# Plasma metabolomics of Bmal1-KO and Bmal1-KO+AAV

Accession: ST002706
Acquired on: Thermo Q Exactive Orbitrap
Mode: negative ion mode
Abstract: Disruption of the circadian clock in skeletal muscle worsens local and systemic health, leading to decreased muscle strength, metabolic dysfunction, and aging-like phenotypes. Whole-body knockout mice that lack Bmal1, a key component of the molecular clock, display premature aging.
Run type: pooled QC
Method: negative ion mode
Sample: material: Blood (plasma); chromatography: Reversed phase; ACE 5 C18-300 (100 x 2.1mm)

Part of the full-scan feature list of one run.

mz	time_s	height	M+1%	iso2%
783.068	41	6.6e4	-	-
792.057	41	6.2e4	-	-
818.063	41	5.9e4	-	-
700.609	41	5.7e4	-	-
84.990	41	5.4e4	-	-
972.057	41	5.4e4	-	-
639.065	41	5.3e4	-	-
914.105	41	5.1e4	-	-
974.106	41	5.0e4	-	-
846.617	41	5.0e4	-	-
676.950	41	4.9e4	-	-
992.122	41	4.8e4	-	-
695.015	41	4.7e4	-	-
274.960	41	4.2e4	-	-
384.996	41	4.0e4	-	-
803.589	41	3.3e4	-	-
463.112	41	2.6e4	-	-
227.053	41	2.2e4	-	-
853.057	42	1.8e5	-	-
696.015	42	1.7e5	-	-
765.005	42	1.7e5	-	-
644.002	42	1.7e5	-	-
559.040	42	1.5e5	-	-
905.069	42	1.5e5	-	-
750.575	42	1.4e5	58	-
611.053	42	1.3e5	-	-
802.590	42	1.2e5	52	-
869.030	42	1.1e5	-	-
647.093	42	9.2e4	-	-
742.090	42	8.8e4	-	-
258.987	42	8.5e4	-	-
664.570	42	8.4e4	-	-
575.013	42	7.4e4	-	-
800.543	42	7.0e4	-	-
731.055	42	6.7e4	-	-
766.050	42	6.7e4	140	-
948.598	42	6.4e4	-	-
896.584	42	6.3e4	-	-
672.556	42	5.9e4	-	-
318.951	42	5.8e4	-	-
728.965	42	5.8e4	-	-
748.529	42	5.2e4	-	-
826.050	42	5.0e4	131	-
634.124	42	5.0e4	-	-
490.051	42	5.0e4	-	-
675.104	42	4.6e4	-	-
912.556	42	2.5e4	-	-
407.092	42	1.8e5	-	-
800.043	42	1.7e5	-	-
250.036	42	1.7e5	-	-
595.079	42	1.7e5	-	-
748.030	42	1.6e5	-	-
904.071	42	1.6e5	-	-
591.988	42	1.5e5	-	-
752.124	42	1.4e5	-	-
889.097	42	1.3e5	-	-
758.563	42	1.3e5	-	-
740.544	42	1.3e5	74	-
888.099	42	1.2e5	-	-
734.602	42	1.2e5	-	-
776.582	42	1.2e5	83	-
872.123	42	1.2e5	82	-
690.576	42	1.1e5	-	-
455.014	42	1.1e5	-	-
818.564	42	1.0e5	53	-
844.570	42	9.2e4	108	-
885.007	42	8.5e4	-	-
854.605	42	8.4e4	-	-
317.009	42	8.4e4	-	-
230.971	42	8.4e4	-	-
679.041	42	8.1e4	-	-
973.060	42	8.0e4	-	-
680.543	42	7.8e4	-	-
758.063	42	7.3e4	-	-
868.030	42	6.9e4	-	-
690.076	42	6.9e4	-	-
128.959	42	6.6e4	-	-
631.119	42	6.4e4	-	-
146.009	42	6.3e4	-	-
699.110	42	6.1e4	-	-
878.562	42	6.1e4	116	-
511.118	42	5.9e4	-	-
403.000	42	5.7e4	-	-
930.079	42	4.9e4	124	-
303.050	42	4.5e4	-	-
474.079	42	4.3e4	-	-
319.023	42	3.7e4	-	-
215.010	42	1.7e5	-	-
820.111	42	1.7e5	51	-
753.123	42	1.6e5	-	-
387.027	42	1.6e5	-	-
768.597	42	1.2e5	-	-
699.061	42	1.1e5	-	-
940.110	42	1.0e5	-	-
724.569	42	1.0e5	90	-
792.556	42	1.0e5	-	-
810.078	42	1.0e5	146	-
684.134	42	9.0e4	-	-
673.055	42	8.2e4	-	-
862.090	42	7.7e4	116	-
794.105	42	7.5e4	115	-
920.045	42	7.4e4	-	-
870.577	42	7.4e4	-	-
750.078	42	7.4e4	-	-
786.616	42	6.9e4	-	-
724.070	42	6.8e4	-	-
760.110	42	6.5e4	120	-
922.591	42	6.3e4	-	-
726.616	42	6.3e4	-	-
708.097	42	6.2e4	133	-
846.117	42	5.7e4	-	-
752.623	42	5.6e4	-	-
527.005	42	5.5e4	-	-
250.049	42	4.1e4	-	-
976.146	42	2.3e4	-	-
632.120	42	1.7e5	-	-
742.590	42	1.3e5	83	-
685.135	42	1.2e5	-	-
564.131	42	1.1e5	-	-
579.105	42	1.1e5	-	-
941.112	42	1.0e5	-	-
715.084	42	9.7e4	-	-
957.085	42	9.5e4	-	-
335.013	42	9.2e4	-	-
682.590	42	8.6e4	-	-
914.602	42	7.4e4	-	-
856.148	42	6.5e4	77	-
924.136	42	5.8e4	-	-
363.025	42	4.8e4	-	-
906.616	42	3.9e4	-	-
638.562	42	2.6e4	-	-
977.151	42	2.4e4	-	-
459.106	42	1.3e5	-	-
565.135	42	1.3e5	-	-
804.136	42	1.1e5	80	-
663.068	42	1.1e5	-	-
925.136	42	7.2e4	-	-
767.097	42	5.9e4	-	-
674.101	42	5.9e4	-	-
812.625	42	5.1e4	-	-
880.111	42	5.0e4	-	-
993.124	42	4.5e4	-	-
264.995	42	3.9e4	-	-
736.147	43	6.9e4	-	-
761.109	43	6.4e4	-	-
616.140	43	6.0e4	-	-
617.148	43	5.8e4	-	-
737.148	43	5.4e4	-	-
198.023	43	5.3e4	-	-
498.091	43	4.2e4	-	-
333.940	43	6.3e4	-	-
550.104	43	4.3e4	-	-
265.953	43	1.5e5	-	-
378.090	43	9.1e4	-	-
548.147	43	6.0e4	-	-
537.040	43	5.2e4	-	-
482.118	43	4.0e4	-	-
534.130	43	3.7e4	-	-
185.994	43	3.5e4	-	-
235.926	43	1.6e5	-	-
444.119	43	1.0e5	-	-
385.954	43	9.0e4	-	-
317.966	43	8.4e4	-	-
430.104	43	6.6e4	-	-
332.085	43	6.0e4	-	-
485.025	43	5.5e4	-	-
641.069	43	5.1e4	-	-
414.130	43	4.8e4	-	-
519.084	43	4.7e4	-	-
480.159	43	3.9e4	-	-
181.976	43	3.1e4	-	-
392.106	43	1.6e5	-	-
376.132	43	1.5e5	-	-
310.103	43	1.3e5	-	-
280.995	43	1.2e5	-	-
326.077	43	1.1e5	-	-
401.064	43	1.1e5	-	-
451.098	43	1.1e5	-	-
469.052	43	1.1e5	-	-
274.063	43	9.9e4	-	-
428.146	43	9.2e4	-	-
362.117	43	8.9e4	-	-
503.110	43	8.3e4	-	-
369.980	43	8.3e4	-	-
435.123	43	7.6e4	-	-
496.132	43	7.1e4	-	-
228.058	43	6.4e4	-	-
573.082	43	6.2e4	-	-
555.123	43	6.1e4	-	-
589.055	43	6.1e4	-	-
467.071	43	5.4e4	-	-
281.927	43	5.3e4	-	-
348.052	43	5.1e4	-	-
316.111	43	5.1e4	-	-
271.104	43	5.0e4	-	-
375.131	43	4.9e4	-	-
487.136	43	4.7e4	-	-
506.107	43	4.6e4	-	-
96.911	43	4.3e4	-	-
318.936	43	4.3e4	-	-
